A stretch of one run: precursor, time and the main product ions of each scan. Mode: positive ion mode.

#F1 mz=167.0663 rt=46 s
- tall (above 33% of base peak): 167.068
- medium (8-33%): 120.083, 133.044, 140.070, 148.987

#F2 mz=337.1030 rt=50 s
- tall (above 33% of base peak): 337.100
- medium (8-33%): 107.093, 112.037, 167.066, 243.064, 305.109, 309.115, 310.110, 314.149, 335.181

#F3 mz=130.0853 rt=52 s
- tall (above 33% of base peak): 130.088
- medium (8-33%): 84.047, 85.029, 111.038, 111.055, 111.969, 113.059

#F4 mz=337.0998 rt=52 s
- tall (above 33% of base peak): 337.103
- medium (8-33%): 99.040, 149.054, 205.049, 206.077, 289.137, 305.968, 319.284, 320.288, 322.402

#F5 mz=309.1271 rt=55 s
- tall (above 33% of base peak): 309.132
- medium (8-33%): 130.088, 180.101, 203.057, 219.051, 277.078, 291.036, 291.077, 291.162, 291.197

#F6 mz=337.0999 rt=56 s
- tall (above 33% of base peak): 136.091, 155.034, 181.075, 206.091, 211.104, 227.081, 227.186, 249.086, 319.102, 335.184

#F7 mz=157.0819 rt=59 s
- tall (above 33% of base peak): 106.996, 112.085, 140.093, 141.056, 141.091

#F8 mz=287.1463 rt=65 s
- tall (above 33% of base peak): 113.061
- medium (8-33%): 83.052, 132.015, 141.065, 161.057, 181.051, 197.150, 242.012, 277.061, 278.143

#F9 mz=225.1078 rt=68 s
- tall (above 33% of base peak): 225.109
- medium (8-33%): 121.063, 131.053, 138.959, 178.991, 181.019, 206.085, 207.057, 207.090, 209.161

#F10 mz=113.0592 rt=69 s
- tall (above 33% of base peak): 113.058
- medium (8-33%): 85.065

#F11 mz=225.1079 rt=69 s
- tall (above 33% of base peak): 225.109
- medium (8-33%): 141.949, 143.112, 151.079, 157.083, 161.105, 188.080, 206.075, 207.096, 210.127

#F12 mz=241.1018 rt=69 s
- tall (above 33% of base peak): 241.104
- medium (8-33%): 99.077, 187.147, 195.097, 208.086, 217.080, 239.065

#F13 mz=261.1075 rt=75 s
- tall (above 33% of base peak): 99.046, 113.059, 153.091, 189.128, 203.026, 225.129, 227.084, 239.038, 243.125, 244.148

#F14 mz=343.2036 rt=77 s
- tall (above 33% of base peak): 183.097
- medium (8-33%): 157.088, 163.074, 182.087, 184.101, 188.080, 231.093, 232.020, 237.059, 282.100

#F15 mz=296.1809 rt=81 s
- tall (above 33% of base peak): 183.099
- medium (8-33%): 156.066, 183.139, 184.089, 216.037, 219.015, 235.064, 275.041, 279.197
- short (below 8%): 284.892

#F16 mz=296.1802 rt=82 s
- tall (above 33% of base peak): 183.099
- medium (8-33%): 102.061, 151.996, 183.193, 184.096, 251.237
- short (below 8%): 136.072, 183.061, 254.130, 277.098

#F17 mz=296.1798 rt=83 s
- tall (above 33% of base peak): 183.098
- medium (8-33%): 125.101, 154.082, 177.014, 183.060, 184.098, 187.079, 242.135, 261.323, 280.179

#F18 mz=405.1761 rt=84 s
- tall (above 33% of base peak): 183.100, 217.079, 245.069, 263.079, 359.166, 360.172
- medium (8-33%): 235.085, 246.077, 324.109, 361.188

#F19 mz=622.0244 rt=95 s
- tall (above 33% of base peak): 622.034
- medium (8-33%): 165.049, 280.010, 287.955, 289.946, 290.008, 305.136, 353.951, 401.092, 599.096

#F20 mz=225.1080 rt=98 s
- tall (above 33% of base peak): 225.109
- medium (8-33%): 95.048, 133.101, 137.057, 137.096, 141.980, 206.978, 207.136, 208.106, 208.969

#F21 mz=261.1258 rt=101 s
- tall (above 33% of base peak): 261.127
- medium (8-33%): 107.070, 143.100, 152.077, 167.025, 167.074, 205.072, 225.027, 225.144, 242.179

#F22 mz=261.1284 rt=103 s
- tall (above 33% of base peak): 261.130
- medium (8-33%): 95.059, 113.057, 165.077, 165.126, 181.121, 208.135, 219.186, 225.123, 231.048

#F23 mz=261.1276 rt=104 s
- tall (above 33% of base peak): 121.069, 127.073, 153.050, 157.021, 157.048, 197.080, 207.136, 212.080, 222.035, 243.039

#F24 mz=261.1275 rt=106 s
- tall (above 33% of base peak): 261.129
- medium (8-33%): 99.085, 144.135, 189.089, 195.120, 199.062, 209.115, 225.149, 227.087, 243.156

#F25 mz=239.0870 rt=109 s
- tall (above 33% of base peak): 105.033, 163.079, 166.020, 184.000, 195.022, 195.125, 197.080, 212.060, 223.113, 239.089

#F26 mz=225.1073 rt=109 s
- tall (above 33% of base peak): 225.107
- medium (8-33%): 99.081, 100.049, 121.103, 133.106, 167.068, 177.983, 179.137, 191.143, 223.074

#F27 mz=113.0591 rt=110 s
- tall (above 33% of base peak): 112.076, 113.042, 113.063, 113.097

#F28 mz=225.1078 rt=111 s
- tall (above 33% of base peak): 225.109
- medium (8-33%): 95.084, 103.029, 109.068, 149.100, 164.053, 165.082, 209.084, 209.116, 209.154

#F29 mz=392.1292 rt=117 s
- tall (above 33% of base peak): 195.103, 303.089
- medium (8-33%): 151.037, 161.062, 161.079, 177.020, 179.087, 188.132, 193.080, 337.156

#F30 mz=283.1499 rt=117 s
- tall (above 33% of base peak): 283.151
- medium (8-33%): 156.116, 189.100, 208.097, 215.064, 230.123, 238.109, 239.062, 265.121, 267.124

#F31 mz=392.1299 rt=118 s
- tall (above 33% of base peak): 139.036, 151.037, 193.084, 223.095, 303.085, 304.086
- medium (8-33%): 161.059, 193.050, 243.060, 303.004

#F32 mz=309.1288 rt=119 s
- tall (above 33% of base peak): 309.131
- medium (8-33%): 119.094, 139.003, 143.107, 161.095, 181.062, 235.049, 241.089, 279.054, 287.041

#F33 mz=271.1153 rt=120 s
- tall (above 33% of base peak): 123.078, 127.038, 129.116, 161.089, 168.077, 189.092, 196.145, 211.061, 225.120, 254.083

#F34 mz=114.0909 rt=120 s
- tall (above 33% of base peak): 114.094
- medium (8-33%): 97.068

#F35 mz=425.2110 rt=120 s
- tall (above 33% of base peak): 223.095, 225.109, 291.088
- medium (8-33%): 123.046, 139.037, 198.083, 207.066, 224.096, 226.113, 292.092

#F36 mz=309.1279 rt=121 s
- tall (above 33% of base peak): 309.130
- medium (8-33%): 95.084, 111.029, 123.078, 156.037, 159.114, 168.102, 257.111, 264.161, 273.138

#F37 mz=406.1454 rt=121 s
- tall (above 33% of base peak): 303.086
- medium (8-33%): 95.049, 104.076, 129.025, 139.037, 151.038, 193.048, 285.077, 299.185, 304.088

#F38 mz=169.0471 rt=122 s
- tall (above 33% of base peak): 141.056, 169.047
- medium (8-33%): 95.047, 95.085, 97.067, 109.029, 111.043, 139.041, 141.089, 151.077

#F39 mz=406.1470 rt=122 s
- tall (above 33% of base peak): 223.091, 303.087
- medium (8-33%): 130.047, 147.043, 193.075, 230.116, 261.150, 304.090, 337.086, 406.147

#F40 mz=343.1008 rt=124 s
- tall (above 33% of base peak): 123.043, 181.050, 183.064, 199.067, 211.071, 267.108, 285.116
- medium (8-33%): 149.112, 182.039, 221.190

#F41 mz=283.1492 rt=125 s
- tall (above 33% of base peak): 265.140, 267.122, 283.150
- medium (8-33%): 109.072, 121.100, 165.992, 167.071, 181.051, 265.098, 266.159

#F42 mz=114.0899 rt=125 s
- tall (above 33% of base peak): 114.091
- medium (8-33%): 113.059, 114.070

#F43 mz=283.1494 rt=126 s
- tall (above 33% of base peak): 267.158, 283.153
- medium (8-33%): 89.060, 157.103, 162.999, 165.075, 199.096, 233.163, 248.144, 266.023

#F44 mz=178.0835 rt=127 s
- tall (above 33% of base peak): 178.086
- medium (8-33%): 91.056, 105.034, 108.088, 121.100, 131.971, 147.026, 154.986, 159.972, 161.082

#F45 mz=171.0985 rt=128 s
- tall (above 33% of base peak): 171.097
- medium (8-33%): 100.045, 117.067, 125.096, 126.059, 126.094, 127.078, 150.011, 153.083, 155.093

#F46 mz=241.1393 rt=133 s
- tall (above 33% of base peak): 85.065, 109.066, 140.081, 143.102, 149.098, 158.998, 170.052, 183.155, 185.107, 187.065

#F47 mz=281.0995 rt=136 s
- tall (above 33% of base peak): 113.060, 117.071, 135.078, 153.058, 185.079, 259.063, 263.092, 268.070, 281.102
- medium (8-33%): 221.079

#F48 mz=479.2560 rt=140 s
- tall (above 33% of base peak): 251.124
- medium (8-33%): 181.052, 185.079, 195.070, 209.047, 252.118, 263.089, 329.128, 366.191, 369.131

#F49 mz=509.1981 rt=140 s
- tall (above 33% of base peak): 251.126, 347.147
- medium (8-33%): 149.057, 218.097, 224.947, 225.072, 235.095, 239.127, 252.143, 417.160

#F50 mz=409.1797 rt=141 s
- tall (above 33% of base peak): 409.183
- short (below 8%): 131.087, 137.052, 173.091, 184.081, 207.064, 240.084, 251.124, 265.150, 278.155

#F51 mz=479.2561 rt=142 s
- tall (above 33% of base peak): 251.124
- medium (8-33%): 251.159, 252.132
- short (below 8%): 169.085, 241.087, 279.153, 301.109, 340.128, 349.178, 461.226

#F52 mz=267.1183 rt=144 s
- tall (above 33% of base peak): 267.121
- medium (8-33%): 127.082, 187.081, 209.112, 217.071, 248.126, 249.116, 250.111, 250.135, 251.120

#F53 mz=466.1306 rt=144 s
- tall (above 33% of base peak): 181.044, 209.077, 251.123, 279.119, 281.136
- medium (8-33%): 223.099, 279.089, 281.099, 283.148, 466.137

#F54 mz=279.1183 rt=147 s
- tall (above 33% of base peak): 95.077, 123.080, 166.095, 169.083, 196.067, 202.015, 207.133, 262.175, 263.111, 279.119

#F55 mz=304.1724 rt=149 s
- tall (above 33% of base peak): 113.061, 139.038, 151.040, 269.133, 285.136
- medium (8-33%): 137.060, 187.098, 223.137, 245.088, 257.075

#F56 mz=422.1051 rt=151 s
- tall (above 33% of base peak): 106.028, 107.031, 124.039, 193.086, 242.083, 250.071, 268.076, 404.095, 422.110
- medium (8-33%): 85.018

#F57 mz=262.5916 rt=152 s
- tall (above 33% of base peak): 107.084, 119.086, 122.108, 162.054, 183.056, 193.064, 209.149, 211.153, 227.122, 247.122

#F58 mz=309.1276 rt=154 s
- tall (above 33% of base peak): 165.089, 309.129
- medium (8-33%): 99.061, 113.053, 133.048, 165.072, 195.134, 249.142, 290.136, 307.107

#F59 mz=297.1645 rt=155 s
- tall (above 33% of base peak): 203.068, 297.168
- medium (8-33%): 107.053, 145.053, 177.091, 191.104, 203.114, 218.073, 253.103, 285.104

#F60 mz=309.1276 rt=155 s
- tall (above 33% of base peak): 309.131
- medium (8-33%): 111.080, 143.102, 165.090, 195.100, 200.120, 221.077, 275.079, 275.201, 307.149

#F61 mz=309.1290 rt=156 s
- tall (above 33% of base peak): 309.129
- medium (8-33%): 99.045, 104.084, 121.089, 134.098, 135.037, 135.112, 144.107, 149.059, 165.090

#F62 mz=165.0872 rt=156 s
- tall (above 33% of base peak): 81.074, 84.962, 107.086, 115.962, 147.043, 165.083
- medium (8-33%): 147.084

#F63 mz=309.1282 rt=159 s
- tall (above 33% of base peak): 309.132
- medium (8-33%): 103.037, 107.088, 131.078, 145.050, 181.062, 189.031, 213.094, 273.193, 293.131

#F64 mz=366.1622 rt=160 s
- tall (above 33% of base peak): 114.093, 161.120, 179.066, 189.105, 234.124, 249.064, 271.084, 277.101, 280.103, 326.020

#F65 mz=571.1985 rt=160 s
- tall (above 33% of base peak): 181.048
- medium (8-33%): 167.068, 182.052, 199.060, 325.158, 337.128, 343.104
- short (below 8%): 181.078, 311.140, 325.083

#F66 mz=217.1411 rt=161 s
- tall (above 33% of base peak): 150.062, 217.139
- medium (8-33%): 113.063, 121.028, 125.099, 147.082, 181.094, 196.991, 199.104, 209.003

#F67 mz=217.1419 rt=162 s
- tall (above 33% of base peak): 99.081, 100.045, 115.093, 139.104, 155.110, 170.076, 173.079, 174.083, 186.067, 189.093

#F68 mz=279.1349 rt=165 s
- tall (above 33% of base peak): 127.040, 169.062, 177.086, 235.132, 237.092, 245.217, 258.157, 261.106, 261.177, 279.137

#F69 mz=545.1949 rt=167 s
- tall (above 33% of base peak): 545.201
- medium (8-33%): 219.015, 241.145, 261.063, 265.104, 285.027, 301.090, 325.082, 416.114, 524.536

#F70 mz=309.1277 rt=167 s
- tall (above 33% of base peak): 309.130
- medium (8-33%): 155.102, 157.123, 170.029, 170.099, 181.051, 189.045, 203.036, 275.158, 293.134

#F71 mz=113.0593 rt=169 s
- tall (above 33% of base peak): 113.060
- short (below 8%): 112.985, 113.030, 113.094, 113.121

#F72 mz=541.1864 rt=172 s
- tall (above 33% of base peak): 181.049, 283.151
- medium (8-33%): 182.050, 199.101, 279.118, 289.101, 308.114, 331.152, 343.098
- short (below 8%): 321.134

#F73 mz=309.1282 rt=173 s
- tall (above 33% of base peak): 309.129
- medium (8-33%): 85.027, 167.074, 175.059, 223.131, 227.000, 227.159, 270.278, 277.072, 307.156

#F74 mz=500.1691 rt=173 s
- tall (above 33% of base peak): 181.049, 191.144, 209.154
- medium (8-33%): 133.100, 137.097, 199.056, 210.153, 325.098, 343.101, 371.203

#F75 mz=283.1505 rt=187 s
- tall (above 33% of base peak): 183.101, 283.149
- medium (8-33%): 99.027, 99.044, 145.031, 165.086, 181.064, 234.099, 265.146, 281.137

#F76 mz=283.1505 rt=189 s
- tall (above 33% of base peak): 99.051, 167.064, 283.150
- medium (8-33%): 95.061, 125.066, 141.091, 155.108, 183.128, 267.155, 267.183

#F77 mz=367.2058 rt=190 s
- tall (above 33% of base peak): 367.210
- medium (8-33%): 85.071, 97.063, 174.133, 211.165, 272.135, 297.147, 333.203, 351.224, 365.202

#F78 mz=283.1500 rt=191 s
- tall (above 33% of base peak): 283.153
- medium (8-33%): 125.021, 175.094, 208.121, 223.081, 235.055, 251.115, 265.180, 265.212, 267.193

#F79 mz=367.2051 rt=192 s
- tall (above 33% of base peak): 367.208
- medium (8-33%): 133.106, 151.099, 174.047, 207.139, 251.146, 262.107, 309.126, 365.144, 365.194

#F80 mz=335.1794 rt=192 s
- tall (above 33% of base peak): 335.182
- medium (8-33%): 108.086, 123.043, 123.114, 127.040, 165.111, 175.083, 191.017, 220.084, 243.148

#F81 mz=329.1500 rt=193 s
- tall (above 33% of base peak): 127.077, 158.111, 159.097, 165.123, 230.084, 253.089, 273.187, 293.176, 295.192, 309.143

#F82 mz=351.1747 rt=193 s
- tall (above 33% of base peak): 351.178
- medium (8-33%): 163.072, 167.059, 170.066, 179.098, 225.105, 227.118, 237.133, 258.084, 281.098

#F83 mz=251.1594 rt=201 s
- tall (above 33% of base peak): 251.159
- medium (8-33%): 113.053, 190.076, 205.191, 206.094, 217.124
- short (below 8%): 183.147, 200.077, 208.079, 213.114

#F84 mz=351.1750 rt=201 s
- tall (above 33% of base peak): 351.179
- medium (8-33%): 101.063, 125.094, 143.095, 170.086, 271.117, 273.137, 299.157, 333.203, 334.202

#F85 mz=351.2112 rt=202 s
- tall (above 33% of base peak): 351.214
- medium (8-33%): 349.163
- short (below 8%): 105.064, 109.064, 159.114, 163.110, 200.091, 243.057, 333.207, 349.194

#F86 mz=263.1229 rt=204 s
- tall (above 33% of base peak): 93.070, 95.052, 113.059, 121.074, 181.129, 189.114, 199.135, 203.106, 218.097, 232.081

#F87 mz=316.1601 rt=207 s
- tall (above 33% of base peak): 211.075, 279.137, 297.147
- medium (8-33%): 133.066, 149.060, 189.110, 225.091, 237.089, 263.169, 280.143

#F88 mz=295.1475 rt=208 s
- tall (above 33% of base peak): 295.149
- medium (8-33%): 109.099, 123.096, 153.093, 161.107, 167.068, 167.143, 183.104, 257.193, 267.154

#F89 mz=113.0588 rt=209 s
- tall (above 33% of base peak): 113.058
- medium (8-33%): 97.386

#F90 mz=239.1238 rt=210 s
- tall (above 33% of base peak): 95.053, 109.065, 117.094, 123.113, 129.081, 131.105, 152.079, 164.113, 190.073, 221.112

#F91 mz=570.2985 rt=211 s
- tall (above 33% of base peak): 184.071, 570.300
- medium (8-33%): 145.048, 267.245, 285.099, 310.102, 343.114, 361.161, 427.212, 481.227

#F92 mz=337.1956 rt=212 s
- tall (above 33% of base peak): 337.200
- medium (8-33%): 137.059, 151.023, 171.119, 195.109, 206.028, 255.205, 320.184, 335.178, 335.210

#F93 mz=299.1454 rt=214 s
- tall (above 33% of base peak): 299.145
- medium (8-33%): 109.103, 133.099, 155.108, 182.079, 183.142, 212.086, 243.066, 259.114, 269.183

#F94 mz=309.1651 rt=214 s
- tall (above 33% of base peak): 309.167
- medium (8-33%): 95.086, 99.047, 141.089, 155.110, 171.103, 241.037, 257.078, 265.093, 293.215

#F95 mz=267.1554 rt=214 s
- tall (above 33% of base peak): 267.155
- medium (8-33%): 131.094, 135.101, 144.081, 153.056, 174.115, 227.090, 231.139, 247.082, 265.095

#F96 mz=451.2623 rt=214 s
- tall (above 33% of base peak): 451.267
- medium (8-33%): 227.150, 242.114, 267.125, 313.221, 372.236, 415.238, 431.235, 449.214, 449.246

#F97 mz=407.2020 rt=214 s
- tall (above 33% of base peak): 207.133, 209.117, 253.088, 386.103, 405.147, 405.191, 405.243, 407.205
- medium (8-33%): 281.167, 293.130

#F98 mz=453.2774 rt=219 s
- tall (above 33% of base peak): 451.233, 451.270, 453.278
- medium (8-33%): 95.084, 251.124, 291.155, 325.135, 384.093, 407.092, 433.246

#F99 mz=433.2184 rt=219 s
- tall (above 33% of base peak): 121.098, 125.096, 139.043, 147.120, 195.067, 225.918, 245.137, 259.168, 403.137, 415.199

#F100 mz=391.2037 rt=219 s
- tall (above 33% of base peak): 391.209
- medium (8-33%): 101.061, 123.045, 125.057, 143.104, 165.072, 227.124, 277.113, 373.241, 375.252

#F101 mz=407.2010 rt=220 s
- tall (above 33% of base peak): 251.123, 407.204
- medium (8-33%): 163.077, 252.136, 265.140, 293.138, 363.178, 389.195, 405.184, 405.224

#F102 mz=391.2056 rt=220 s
- tall (above 33% of base peak): 258.131, 391.207
- medium (8-33%): 165.064, 173.078, 245.141, 253.090, 282.113, 333.162, 375.213, 389.249

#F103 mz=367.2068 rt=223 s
- tall (above 33% of base peak): 127.076, 365.191, 367.208
- medium (8-33%): 163.110, 193.094, 196.102, 219.130, 220.113, 269.136, 290.187

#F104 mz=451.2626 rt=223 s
- tall (above 33% of base peak): 451.266
- medium (8-33%): 123.081, 195.106, 211.095, 227.126, 231.144, 346.241, 433.253, 435.267, 449.241

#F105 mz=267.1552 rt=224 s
- tall (above 33% of base peak): 267.158
- medium (8-33%): 99.079, 120.962, 125.059, 163.125, 179.114, 183.108, 221.151, 233.129, 249.146

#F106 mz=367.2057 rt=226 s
- tall (above 33% of base peak): 235.130, 349.211, 365.193, 367.208
- medium (8-33%): 109.032, 269.185, 271.166, 301.130, 324.959, 365.228

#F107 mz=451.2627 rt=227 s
- tall (above 33% of base peak): 449.247, 451.266
- medium (8-33%): 149.095, 157.080, 227.132, 255.121, 335.171, 393.230, 414.218, 431.223

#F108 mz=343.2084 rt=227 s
- tall (above 33% of base peak): 135.091, 143.103, 155.109, 168.133, 175.107, 199.062, 291.188, 293.210, 311.217, 327.178

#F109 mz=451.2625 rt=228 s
- tall (above 33% of base peak): 449.250, 451.264
- medium (8-33%): 97.064, 99.081, 262.145, 281.140, 332.048, 410.204, 415.211, 415.237

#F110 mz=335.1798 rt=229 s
- tall (above 33% of base peak): 335.182
- medium (8-33%): 87.046, 95.086, 160.986, 167.065, 186.067, 193.106, 249.142, 315.190, 317.158

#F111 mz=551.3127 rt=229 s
- tall (above 33% of base peak): 143.109, 281.130, 319.148, 409.184, 549.302, 551.318
- medium (8-33%): 253.090, 280.142, 365.203, 549.344

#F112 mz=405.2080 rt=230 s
- tall (above 33% of base peak): 184.100, 185.094, 189.115, 190.947, 213.116, 217.111, 227.127, 231.128, 245.145, 387.198

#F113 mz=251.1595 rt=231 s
- tall (above 33% of base peak): 251.161
- medium (8-33%): 109.097, 119.088, 135.096, 165.131, 205.128, 230.131, 232.041, 233.155, 240.107

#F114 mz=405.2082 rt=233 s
- tall (above 33% of base peak): 97.103, 199.096, 217.144, 218.112, 227.127, 245.141, 355.212, 369.193, 373.220, 387.202

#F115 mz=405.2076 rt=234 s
- tall (above 33% of base peak): 97.100, 125.059, 199.098, 217.109, 227.127, 243.121, 245.140, 385.228, 386.220, 387.201

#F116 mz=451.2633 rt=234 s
- tall (above 33% of base peak): 449.253, 451.268
- medium (8-33%): 107.054, 207.067, 227.131, 231.136, 251.162, 335.178, 431.245, 432.244

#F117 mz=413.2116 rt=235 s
- tall (above 33% of base peak): 413.212
- medium (8-33%): 137.096, 153.091, 161.094, 199.090, 295.066, 353.179, 379.247, 395.240, 411.200

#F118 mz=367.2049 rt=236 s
- tall (above 33% of base peak): 367.210
- medium (8-33%): 85.067, 114.059, 183.139, 193.119, 193.191, 243.165, 250.096, 278.219, 365.127

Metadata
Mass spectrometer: maXis
Run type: blank
Method: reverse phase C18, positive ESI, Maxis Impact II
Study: Lululemon clothes study
